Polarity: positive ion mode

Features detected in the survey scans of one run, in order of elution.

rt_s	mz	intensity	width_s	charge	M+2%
970	518.482	1.5e1	4	-	-
970	598.634	1.4e1	5	-	-
971	538.538	3.1e1	5	-	-
971	646.624	2.7e1	7	-	-
971	511.513	1.1e1	5	-	-
971	391.288	1.1e1	6	-	-
971	534.509	2.3e1	3	-	-
971	603.565	2.3e1	4	-	-
971	570.468	1.7e1	7	-	-
971	339.345	1.5e1	5	-	-
971	101.009	9.1e0	14	-	-
971	158.963	6.1e0	9	-	-
971	173.084	6.1e0	5	-	-
972	590.568	3.5e1	4	-	-
972	650.642	3.4e1	4	-	-
972	642.590	2.4e1	5	-	-
972	599.518	1.8e1	7	-	-
972	284.298	1.5e1	6	-	-
972	673.641	1.2e1	4	-	-
972	622.618	3.4e1	4	-	-
972	610.623	3.0e1	3	-	-
972	498.505	1.6e1	3	-	-
972	484.480	1.5e1	4	-	-
972	530.477	7.1e0	3	-	-
972	393.324	7.1e0	4	-	-
973	618.590	3.4e1	6	-	-
973	223.992	2.0e1	4	-	-
973	522.513	2.0e1	5	-	-
973	539.532	1.9e1	3	-	-
973	525.527	1.9e1	7	-	-
973	100.015	1.8e1	8	-	-
973	731.719	9.1e0	4	-	-
973	644.625	2.5e1	7	-	-
973	548.523	2.5e1	3	-	-
973	688.682	1.9e1	4	-	-
973	136.028	1.3e1	3	-	-
973	519.467	1.0e1	3	-	-
974	582.593	3.6e1	8	-	-
974	644.610	2.7e1	6	-	-
974	686.670	2.4e1	4	-	-
974	658.609	2.3e1	4	-	-
974	671.619	1.5e1	7	-	-
974	384.354	1.1e1	5	-	-
974	576.544	2.7e1	3	-	-
974	569.596	2.0e1	9	-	-
974	927.253	1.9e1	6	-	-
974	661.647	1.7e1	5	-	-
974	215.129	1.3e1	11	-	-
975	562.530	2.6e1	6	-	-
975	630.597	2.3e1	5	-	-
975	621.602	2.3e1	5	-	-
975	586.533	1.9e1	8	-	-
975	622.643	3.3e1	4	-	-
975	103.960	2.7e1	10	-	-
975	556.559	1.8e1	7	-	-
975	449.369	9.7e0	4	-	-
975	733.655	8.8e0	5	-	-
975	114.019	5.1e0	6	-	-
976	614.554	2.2e1	5	-	-
976	670.621	1.5e1	5	-	-
976	928.239	8.1e0	3	-	-
976	648.635	3.3e1	4	-	-
976	595.594	2.4e1	4	-	-
976	182.192	2.4e1	7	-	-
976	523.499	1.2e1	4	-	-
976	506.481	1.0e1	6	-	-
976	741.617	5.2e0	4	-	-
977	336.333	2.6e1	4	-	-
977	609.602	2.3e1	6	-	-
977	797.685	1.5e1	6	-	-
977	482.831	5.1e0	5	-	-
977	579.564	2.4e1	4	-	-
977	443.330	1.3e1	4	-	-
977	519.480	9.1e0	4	-	-
977	720.740	9.1e0	4	-	-
978	548.516	2.3e1	8	-	-
978	611.610	1.1e1	5	-	-
978	171.150	8.1e0	3	-	-
978	617.574	2.0e1	5	-	-
978	589.568	1.8e1	5	-	-
979	645.619	1.8e1	13	-	-
979	590.576	3.5e1	5	-	-
979	650.645	2.3e1	3	-	-
979	631.596	2.0e1	8	-	-
979	675.641	1.4e1	6	-	-
980	648.647	2.8e1	9	-	-
980	607.602	2.7e1	7	-	-
980	273.170	2.6e1	7	-	-
980	111.518	2.3e1	3	-	-
980	526.431	1.3e1	3	-	-
980	110.020	8.1e0	7	-	-
980	596.612	3.2e1	3	-	-
980	658.624	2.2e1	5	-	-
980	145.958	2.1e1	4	-	-
980	102.088	1.9e1	2	-	-
980	688.660	1.8e1	4	-	-
980	539.529	1.6e1	4	-	-
980	625.647	1.5e1	5	-	-
980	575.416	1.2e1	4	-	-
981	577.563	2.2e1	4	-	-
